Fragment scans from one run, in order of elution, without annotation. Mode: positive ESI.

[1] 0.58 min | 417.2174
mz_values = [91.054, 107.087, 118.078, 119.086, 120.090, 121.091, 134.071, 135.078, 136.083, 137.089, 282.147, 296.115, 297.118, 417.216]
intensity_values = [2, 1, 1, 55, 37, 11, 2, 3, 4, 2, 1, 3, 2, 100]

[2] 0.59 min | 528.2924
mz_values = [114.089, 119.086, 135.077, 260.012, 295.118, 304.043, 415.213, 454.156, 454.165, 468.128, 528.288]
intensity_values = [9, 39, 10, 14, 11, 8, 67, 9, 21, 100, 82]

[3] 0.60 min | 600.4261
mz_values = [57.075, 85.111, 101.107, 119.082, 169.191, 186.008, 186.158, 186.176, 186.222, 285.124, 415.258, 600.421]
intensity_values = [1, 1, 2, 3, 7, 4, 9, 3, 23, 2, 4, 100]

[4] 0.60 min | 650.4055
mz_values = [119.082, 219.176, 281.137, 415.195, 415.214, 415.238, 432.225, 437.193, 453.160, 453.195, 454.172, 454.193, 650.396]
intensity_values = [25, 71, 6, 7, 17, 7, 19, 5, 28, 2, 7, 2, 100]

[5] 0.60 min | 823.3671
mz_values = [409.162, 437.194, 453.169, 823.366]
intensity_values = [23, 100, 3, 18]

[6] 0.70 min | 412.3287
mz_values = [89.058, 100.119, 133.084, 283.172, 359.290, 395.298, 395.315, 412.329]
intensity_values = [46, 9, 4, 26, 30, 25, 62, 100]

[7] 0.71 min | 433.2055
mz_values = [107.086, 108.090, 119.086, 120.089, 129.054, 133.065, 135.080, 136.083, 281.139, 282.142, 296.122, 398.203, 415.209, 416.215]
intensity_values = [4, 2, 43, 26, 2, 2, 18, 12, 6, 10, 2, 2, 5, 100]

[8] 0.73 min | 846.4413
mz_values = [119.086, 135.080, 281.139, 295.118, 397.201, 415.212, 432.239, 846.443]
intensity_values = [11, 3, 7, 2, 2, 100, 33, 13]

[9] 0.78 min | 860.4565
mz_values = [119.087, 133.103, 281.138, 346.019, 411.191, 415.212, 429.227, 432.243, 437.195, 445.109, 446.093, 446.256, 474.277, 860.462]
intensity_values = [9, 6, 4, 6, 3, 15, 100, 4, 5, 2, 3, 56, 3, 16]

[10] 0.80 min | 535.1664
mz_values = [256.974, 401.071, 414.955, 437.198, 448.215, 453.167, 475.147, 475.174, 535.167]
intensity_values = [1, 5, 1, 17, 2, 100, 19, 8, 44]

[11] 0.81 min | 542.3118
mz_values = [100.111, 127.088, 177.114, 184.070, 327.200, 413.054, 443.207, 443.245, 453.158, 469.118, 489.136, 507.379, 525.182, 525.383]
intensity_values = [19, 5, 6, 27, 7, 18, 13, 22, 7, 85, 26, 7, 100, 13]

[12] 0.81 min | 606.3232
mz_values = [100.114, 175.018, 192.136, 331.129, 377.098, 387.199, 395.081, 395.103, 395.119, 433.153, 451.167, 550.274, 604.418, 606.329]
intensity_values = [6, 1, 1, 3, 1, 5, 1, 2, 1, 1, 43, 17, 1, 100]

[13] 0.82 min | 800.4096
mz_values = [119.086, 135.079, 281.138, 313.121, 369.182, 369.243, 385.978, 386.210, 397.203, 414.216, 415.213, 432.238, 437.186, 800.412]
intensity_values = [10, 3, 7, 16, 64, 1, 2, 31, 4, 2, 100, 28, 1, 32]

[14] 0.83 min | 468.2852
mz_values = [55.060, 83.096, 86.097, 100.113, 184.067, 184.078, 331.132, 387.205, 395.102, 451.168, 451.204, 468.290]
intensity_values = [2, 2, 1, 24, 1, 3, 3, 2, 3, 13, 2, 100]

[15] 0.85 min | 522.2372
mz_values = [147.121, 163.016, 260.991, 337.020, 393.084, 437.200, 449.150, 466.179, 505.220, 522.239]
intensity_values = [2, 2, 4, 16, 41, 5, 100, 6, 11, 20]

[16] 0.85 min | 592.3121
mz_values = [83.082, 88.079, 88.114, 100.113, 331.132, 395.099, 433.175, 451.161, 451.178, 451.198, 453.179, 493.210, 536.238, 592.320]
intensity_values = [1, 3, 7, 7, 5, 5, 2, 13, 4, 1, 1, 18, 1, 100]

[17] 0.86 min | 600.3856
mz_values = [83.094, 100.115, 119.086, 135.079, 186.223, 295.115, 327.208, 397.193, 415.212, 415.239, 494.161, 501.275, 538.137, 600.388]
intensity_values = [2, 5, 9, 1, 2, 4, 2, 3, 24, 5, 2, 4, 4, 100]

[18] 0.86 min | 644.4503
mz_values = [230.248, 459.272, 609.461, 627.316, 644.451]
intensity_values = [100, 1, 2, 1, 18]

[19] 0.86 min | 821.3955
mz_values = [361.178, 407.135, 407.183, 423.152, 437.194, 453.170, 818.737, 821.388]
intensity_values = [1, 3, 73, 1, 100, 25, 1, 29]

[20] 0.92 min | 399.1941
mz_values = [83.049, 83.060, 119.085, 227.044, 227.059, 256.961, 283.104, 287.065, 299.154, 311.137, 338.971, 339.971, 343.131, 399.194]
intensity_values = [3, 3, 14, 7, 5, 15, 8, 17, 9, 3, 47, 3, 100, 81]

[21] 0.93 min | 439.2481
mz_values = [119.085, 133.065, 214.953, 256.884, 256.972, 261.111, 303.246, 304.138, 305.117, 305.189, 379.103, 403.313, 421.324, 439.247]
intensity_values = [100, 33, 12, 6, 5, 56, 4, 8, 5, 4, 8, 10, 6, 76]

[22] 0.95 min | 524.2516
mz_values = [165.028, 175.014, 275.063, 331.131, 339.040, 377.088, 387.195, 395.100, 433.156, 450.162, 451.166, 507.224, 507.248, 524.259]
intensity_values = [2, 2, 2, 15, 5, 8, 6, 28, 7, 3, 100, 7, 3, 19]

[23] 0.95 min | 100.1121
mz_values = [53.043, 55.058, 83.088, 100.115]
intensity_values = [3, 100, 73, 69]

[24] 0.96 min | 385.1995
mz_values = [105.067, 119.092, 133.064, 135.081, 151.076, 180.975, 235.130, 251.126, 293.107, 367.182, 367.204, 385.196]
intensity_values = [8, 11, 100, 1, 1, 4, 2, 49, 2, 9, 2, 8]

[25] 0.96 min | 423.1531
mz_values = [294.037, 346.012, 406.151, 423.159]
intensity_values = [3, 9, 6, 100]

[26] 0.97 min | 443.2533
mz_values = [59.064, 83.083, 100.112, 101.112, 425.352, 443.256]
intensity_values = [19, 2, 12, 1, 5, 100]

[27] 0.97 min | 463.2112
mz_values = [59.062, 211.050, 381.123, 402.942, 433.176, 433.198, 463.206]
intensity_values = [7, 18, 11, 7, 4, 8, 100]

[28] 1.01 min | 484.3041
mz_values = [88.079, 100.113, 119.088, 133.070, 251.131, 263.127, 397.214, 403.355, 424.186, 431.354, 449.367, 467.351, 467.377, 484.306]
intensity_values = [8, 29, 3, 5, 7, 13, 6, 3, 8, 10, 12, 9, 12, 100]

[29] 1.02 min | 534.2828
mz_values = [98.985, 119.084, 155.048, 156.054, 211.109, 212.111, 267.171, 268.177, 393.084, 449.148, 449.158, 517.208, 517.387, 534.282]
intensity_values = [84, 16, 45, 19, 66, 28, 91, 100, 45, 9, 18, 33, 11, 64]

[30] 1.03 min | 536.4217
mz_values = [105.069, 133.066, 223.168, 277.218, 279.123, 337.025, 393.090, 399.181, 449.151, 465.380, 483.386, 501.391, 519.233, 519.406]
intensity_values = [13, 10, 7, 15, 14, 18, 47, 36, 69, 10, 12, 63, 100, 12]

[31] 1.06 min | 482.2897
mz_values = [83.085, 100.111, 184.072, 401.338, 411.320, 422.176, 447.358, 465.346, 482.294]
intensity_values = [7, 24, 13, 2, 4, 19, 24, 13, 100]

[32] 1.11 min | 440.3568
mz_values = [100.115, 102.125, 119.083, 177.105, 283.176, 377.308, 380.183, 423.341]
intensity_values = [42, 4, 16, 3, 70, 10, 5, 100]

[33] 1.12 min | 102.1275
mz_values = [58.068, 60.048, 60.084, 72.086, 74.099, 102.130]
intensity_values = [7, 100, 13, 2, 6, 97]

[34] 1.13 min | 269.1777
mz_values = [80.971, 80.978, 98.985, 99.992, 100.989, 155.050, 156.054, 157.050, 157.059, 209.124, 212.122, 213.115, 251.168, 269.176]
intensity_values = [3, 3, 76, 4, 100, 21, 5, 18, 8, 6, 15, 26, 4, 42]

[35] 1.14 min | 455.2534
mz_values = [59.064, 100.117, 455.255]
intensity_values = [51, 6, 100]

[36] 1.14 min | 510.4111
mz_values = [175.110, 211.197, 343.266, 393.280, 397.206, 411.176, 439.350, 439.365, 457.371, 457.388, 475.373, 475.391, 493.225, 493.384]
intensity_values = [4, 10, 6, 7, 20, 27, 14, 32, 36, 33, 78, 30, 23, 100]

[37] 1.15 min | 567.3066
mz_values = [104.108, 146.979, 146.986, 289.152, 301.141, 507.153, 507.262, 507.336, 508.251, 508.273]
intensity_values = [2, 4, 1, 45, 100, 5, 16, 3, 29, 13]

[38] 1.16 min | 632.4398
mz_values = [100.112, 119.087, 155.042, 265.105, 267.172, 366.277, 399.175, 413.170, 533.256, 542.137, 566.327, 570.176, 572.154, 615.187]
intensity_values = [30, 7, 2, 4, 16, 100, 9, 4, 18, 3, 2, 5, 12, 2]

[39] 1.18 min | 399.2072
mz_values = [119.085, 133.068, 136.081, 173.103, 199.076, 207.115, 208.104, 209.109, 256.969, 264.128, 265.135, 299.162, 338.968, 399.210]
intensity_values = [13, 9, 9, 5, 13, 16, 9, 19, 23, 16, 6, 17, 71, 100]

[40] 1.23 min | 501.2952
mz_values = [59.064, 501.292]
intensity_values = [17, 100]

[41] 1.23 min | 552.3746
mz_values = [104.110, 184.070, 184.079, 476.307, 494.328, 511.099, 534.274, 535.275, 535.403, 552.379]
intensity_values = [3, 14, 15, 9, 100, 13, 6, 8, 11, 17]

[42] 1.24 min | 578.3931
mz_values = [104.108, 184.073, 395.100, 451.164, 502.331, 518.690, 520.342, 561.271, 578.396]
intensity_values = [2, 15, 1, 3, 6, 1, 100, 2, 14]

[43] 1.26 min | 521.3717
mz_values = [86.098, 104.108, 105.111, 125.001, 166.063, 184.074, 185.077, 338.280, 503.335, 519.693]
intensity_values = [4, 16, 4, 7, 2, 100, 27, 3, 41, 3]

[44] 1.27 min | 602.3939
mz_values = [104.106, 184.073, 486.281, 503.295, 526.331, 542.318, 542.621, 544.341, 602.397]
intensity_values = [2, 10, 2, 2, 7, 1, 2, 100, 11]

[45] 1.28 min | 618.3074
mz_values = [104.108, 282.040, 319.200, 443.177, 455.185, 455.204, 499.219, 502.254, 502.277, 558.153, 558.282, 559.166, 559.192, 618.305]
intensity_values = [4, 2, 6, 2, 4, 1, 1, 6, 4, 1, 18, 1, 2, 100]

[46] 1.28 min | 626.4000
mz_values = [104.107, 113.097, 184.073, 262.084, 461.211, 483.250, 510.286, 544.325, 550.327, 564.214, 564.308, 566.303, 568.340, 626.402]
intensity_values = [5, 8, 11, 3, 2, 4, 4, 3, 6, 2, 7, 7, 100, 40]

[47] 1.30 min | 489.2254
mz_values = [59.064, 100.113, 120.094, 223.064, 249.112, 292.169, 309.189, 377.094, 416.207, 429.059, 431.163, 472.279, 472.347, 489.224]
intensity_values = [20, 5, 2, 4, 5, 2, 2, 1, 6, 3, 1, 5, 2, 100]

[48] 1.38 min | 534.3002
mz_values = [86.098, 162.957, 321.268, 381.068, 475.220, 477.049, 477.070, 489.229, 493.070, 493.100, 517.201, 517.382, 534.299]
intensity_values = [1, 2, 2, 2, 20, 1, 3, 6, 2, 20, 1, 1, 100]

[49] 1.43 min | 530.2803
mz_values = [83.087, 100.113, 119.081, 157.047, 281.245, 325.279, 389.268, 410.188, 431.180, 470.156, 471.251, 513.403, 518.325, 530.284]
intensity_values = [2, 27, 1, 1, 2, 1, 16, 1, 12, 3, 11, 1, 2, 100]

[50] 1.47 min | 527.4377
mz_values = [59.060, 59.069, 101.116, 104.103, 184.076, 219.178, 426.157, 467.165, 476.216, 497.791, 502.327, 510.324, 527.435]
intensity_values = [22, 17, 22, 41, 39, 81, 45, 63, 16, 65, 81, 66, 100]

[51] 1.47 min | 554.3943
mz_values = [104.108, 184.073, 478.331, 496.341, 554.392]
intensity_values = [2, 24, 6, 100, 11]

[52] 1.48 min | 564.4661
mz_values = [100.117, 119.086, 133.065, 235.150, 251.137, 279.124, 331.150, 413.203, 427.174, 482.724, 496.335, 515.322, 529.419, 547.270]
intensity_values = [3, 35, 9, 7, 3, 11, 8, 7, 7, 3, 2, 3, 2, 100]

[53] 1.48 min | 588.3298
mz_values = [83.090, 100.115, 111.043, 119.050, 249.117, 489.236, 588.333]
intensity_values = [1, 11, 2, 1, 4, 25, 100]

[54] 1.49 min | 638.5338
mz_values = [86.097, 100.111, 104.116, 184.074, 431.193, 475.217, 478.256, 496.337, 497.344, 518.331, 534.283, 578.337, 578.388, 638.532]
intensity_values = [1, 14, 1, 17, 4, 11, 15, 49, 9, 3, 56, 14, 6, 100]

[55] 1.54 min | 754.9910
mz_values = [104.108, 184.073, 459.250, 478.336, 496.341, 507.323, 518.323, 519.328, 752.579, 754.993]
intensity_values = [6, 9, 25, 7, 81, 4, 100, 4, 1, 52]

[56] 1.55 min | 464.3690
mz_values = [121.104, 161.137, 163.151, 205.153, 223.171, 223.183, 393.338, 401.344, 411.327, 429.340, 447.147, 447.177, 447.349, 464.375]
intensity_values = [17, 12, 25, 24, 45, 14, 12, 26, 37, 27, 11, 81, 100, 55]

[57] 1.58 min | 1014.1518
mz_values = [104.108, 459.250, 460.251, 518.324, 519.329, 1010.393, 1014.155]
intensity_values = [3, 35, 5, 100, 14, 1, 43]

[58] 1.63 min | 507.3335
mz_values = [86.098, 104.108, 146.982, 184.074, 240.099, 313.277, 403.205, 459.249, 462.285, 478.333, 496.340, 497.351, 498.330, 507.326]
intensity_values = [2, 12, 3, 19, 2, 6, 1, 40, 11, 25, 100, 2, 2, 98]

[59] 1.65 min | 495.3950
mz_values = [184.073, 229.001, 258.098, 375.180, 377.333, 435.170, 435.185, 436.171, 441.381, 459.385, 477.399, 478.224, 478.331, 495.402]
intensity_values = [32, 32, 8, 44, 5, 12, 24, 57, 23, 5, 29, 68, 100, 38]

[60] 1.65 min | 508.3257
mz_values = [104.107, 165.034, 183.043, 184.072, 229.004, 285.057, 379.113, 435.171, 463.282, 467.179, 490.324, 491.233, 496.340, 497.339]
intensity_values = [12, 10, 19, 26, 76, 9, 24, 100, 13, 17, 18, 84, 20, 10]

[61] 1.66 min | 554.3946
mz_values = [104.107, 184.073, 478.328, 496.341, 554.394]
intensity_values = [3, 15, 7, 100, 11]

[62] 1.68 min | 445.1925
mz_values = [83.050, 223.049, 279.106, 333.071, 389.126, 445.187]
intensity_values = [4, 7, 2, 11, 24, 100]

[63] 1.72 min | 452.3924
mz_values = [100.111, 100.120, 239.148, 261.214, 353.320, 389.342, 399.329, 407.345, 417.319, 417.349, 435.176, 435.247, 435.352, 452.392]
intensity_values = [6, 5, 10, 8, 10, 20, 5, 5, 11, 8, 8, 8, 38, 100]

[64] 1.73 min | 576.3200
mz_values = [100.113, 117.008, 165.033, 183.042, 229.003, 271.054, 379.111, 435.170, 477.218, 518.333, 520.334, 559.286, 559.305, 576.323]
intensity_values = [13, 2, 6, 15, 37, 2, 11, 96, 100, 2, 3, 2, 3, 97]

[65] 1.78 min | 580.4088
mz_values = [104.108, 184.073, 504.345, 522.357, 580.411]
intensity_values = [2, 14, 6, 100, 14]

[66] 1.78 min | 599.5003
mz_values = [59.062, 184.075, 204.187, 219.178, 319.195, 364.183, 497.097, 500.313, 512.351, 526.285, 539.363, 544.333, 582.359, 599.494]
intensity_values = [5, 2, 1, 1, 100, 1, 1, 3, 2, 2, 2, 3, 1, 23]

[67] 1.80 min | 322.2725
mz_values = [59.062, 100.107, 100.114, 178.089, 179.046, 280.150, 281.183, 304.235, 322.272]
intensity_values = [5, 18, 18, 24, 32, 49, 15, 21, 100]

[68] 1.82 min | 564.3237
mz_values = [100.112, 220.128, 223.149, 225.070, 235.148, 237.162, 281.104, 313.138, 331.147, 339.247, 465.216, 547.272, 547.433, 564.325]
intensity_values = [17, 10, 9, 3, 45, 9, 3, 8, 30, 3, 16, 6, 4, 100]

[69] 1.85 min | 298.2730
mz_values = [100.115, 101.059, 136.926, 155.092, 196.923, 197.099, 197.125, 256.964, 263.116, 263.166, 281.195]
intensity_values = [39, 36, 33, 28, 100, 23, 23, 18, 36, 36, 9]

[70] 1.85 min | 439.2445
mz_values = [107.084, 133.063, 135.083, 161.100, 161.132, 199.114, 207.106, 263.127, 305.182, 319.198, 320.196, 379.218, 379.245, 439.250]
intensity_values = [3, 4, 6, 2, 3, 2, 7, 5, 3, 100, 8, 18, 2, 53]

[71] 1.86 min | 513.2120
mz_values = [184.074, 186.081, 250.985, 393.181, 457.151, 495.398, 513.217]
intensity_values = [3, 2, 2, 2, 100, 2, 51]

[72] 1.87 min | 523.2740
mz_values = [59.064, 86.098, 104.109, 105.114, 124.999, 184.073, 185.077, 258.112, 488.123, 504.343, 505.352, 505.433, 523.271]
intensity_values = [6, 4, 16, 9, 6, 100, 22, 4, 5, 15, 59, 4, 35]

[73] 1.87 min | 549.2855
mz_values = [59.064, 104.109, 119.082, 120.087, 166.065, 184.075, 229.004, 437.193, 489.196, 489.231, 490.252, 531.358, 532.280, 547.572]
intensity_values = [57, 26, 25, 13, 10, 59, 10, 49, 17, 9, 100, 66, 81, 9]

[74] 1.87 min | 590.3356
mz_values = [100.112, 117.012, 147.023, 165.029, 183.042, 229.002, 379.108, 417.159, 435.171, 473.264, 491.235, 532.327, 555.464, 590.341]
intensity_values = [6, 1, 2, 3, 7, 21, 6, 1, 100, 2, 24, 3, 3, 57]

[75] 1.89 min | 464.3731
mz_values = [163.149, 175.016, 223.068, 223.164, 223.172, 319.200, 391.169, 411.325, 411.336, 429.346, 431.097, 447.229, 447.351, 464.379]
intensity_values = [18, 14, 15, 16, 12, 14, 11, 23, 14, 9, 9, 60, 100, 73]

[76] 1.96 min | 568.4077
mz_values = [104.108, 184.074, 492.343, 510.357, 568.409]
intensity_values = [3, 13, 7, 100, 12]

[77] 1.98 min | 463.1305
mz_values = [73.050, 149.040, 207.032, 223.070, 281.052, 297.077, 297.092, 355.066, 355.084, 371.096]
intensity_values = [3, 12, 97, 63, 100, 22, 29, 25, 13, 87]

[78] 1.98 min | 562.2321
mz_values = [55.055, 74.099, 100.114, 433.157, 545.278, 562.232]
intensity_values = [3, 12, 58, 7, 6, 100]

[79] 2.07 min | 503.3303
mz_values = [83.051, 175.013, 227.043, 283.105, 313.121, 447.193, 503.336]
intensity_values = [1, 3, 2, 2, 14, 13, 100]

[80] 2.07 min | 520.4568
mz_values = [83.086, 100.113, 133.067, 171.117, 184.074, 227.049, 239.150, 313.122, 369.184, 421.351, 447.195, 502.335, 503.258, 520.459]
intensity_values = [2, 16, 2, 2, 6, 3, 2, 12, 2, 2, 21, 5, 52, 100]

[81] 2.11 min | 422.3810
mz_values = [84.082, 89.057, 143.150, 149.025, 171.117, 195.124, 240.157, 323.211, 377.326]
intensity_values = [7, 7, 27, 19, 40, 95, 71, 14, 100]

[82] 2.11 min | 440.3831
mz_values = [89.061, 100.113, 133.084, 134.088, 135.090, 239.149, 240.153, 241.154, 279.226, 320.201, 380.160, 405.328, 423.362, 440.389]
intensity_values = [11, 10, 14, 8, 6, 27, 39, 48, 8, 4, 4, 9, 61, 100]

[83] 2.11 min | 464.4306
mz_values = [88.114, 171.137, 207.033, 223.063, 224.064, 281.050, 282.051, 292.299, 298.082, 310.314, 390.273, 411.319, 446.298, 464.429]
intensity_values = [14, 46, 13, 15, 20, 14, 27, 100, 13, 48, 26, 21, 65, 30]

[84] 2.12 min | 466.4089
mz_values = [100.114, 239.151, 282.050, 284.041, 300.079, 353.324, 389.353, 403.360, 413.347, 421.361, 431.353, 449.343, 449.366, 466.411]
intensity_values = [4, 18, 7, 7, 6, 6, 10, 29, 32, 4, 23, 5, 12, 100]

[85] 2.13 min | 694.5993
mz_values = [100.114, 163.117, 164.119, 184.073, 378.205, 559.477, 573.416, 574.425, 577.495, 579.510, 579.540, 579.566, 634.445, 694.603]
intensity_values = [15, 3, 6, 10, 3, 6, 10, 39, 6, 10, 32, 2, 25, 100]

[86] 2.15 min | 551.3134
mz_values = [119.086, 120.089, 121.093, 133.064, 243.103, 265.136, 266.139, 295.195, 379.085, 491.212, 533.242, 533.273, 534.280, 551.320]
intensity_values = [19, 10, 5, 5, 4, 11, 7, 31, 6, 4, 20, 6, 100, 27]

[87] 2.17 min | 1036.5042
mz_values = [119.088, 263.135, 307.112, 397.205, 411.174, 489.218, 506.361, 531.277, 547.265, 547.292, 547.364, 548.299, 873.371, 1036.511]
intensity_values = [4, 3, 2, 7, 2, 2, 4, 100, 3, 4, 3, 47, 2, 26]

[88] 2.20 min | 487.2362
mz_values = [146.981, 151.051, 217.100, 235.110, 281.075, 353.123, 487.239]
intensity_values = [4, 8, 12, 24, 20, 2, 100]

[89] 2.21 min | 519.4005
mz_values = [104.108, 146.982, 239.164, 301.207, 303.231, 314.269, 314.289, 416.223, 459.209, 459.248, 459.280, 460.251, 460.289, 519.399]
intensity_values = [3, 6, 6, 5, 4, 2, 3, 3, 2, 4, 3, 24, 7, 100]

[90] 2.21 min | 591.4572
mz_values = [59.063, 60.065, 289.149, 311.220, 339.249, 492.234, 531.175, 531.337, 532.268, 533.354, 556.454, 573.454, 574.451, 591.459]
intensity_values = [17, 2, 3, 3, 6, 1, 3, 3, 2, 1, 2, 3, 2, 100]

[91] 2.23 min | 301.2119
mz_values = [132.938, 180.978, 241.041, 301.216]
intensity_values = [1, 21, 4, 100]

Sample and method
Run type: pooled QC
Method: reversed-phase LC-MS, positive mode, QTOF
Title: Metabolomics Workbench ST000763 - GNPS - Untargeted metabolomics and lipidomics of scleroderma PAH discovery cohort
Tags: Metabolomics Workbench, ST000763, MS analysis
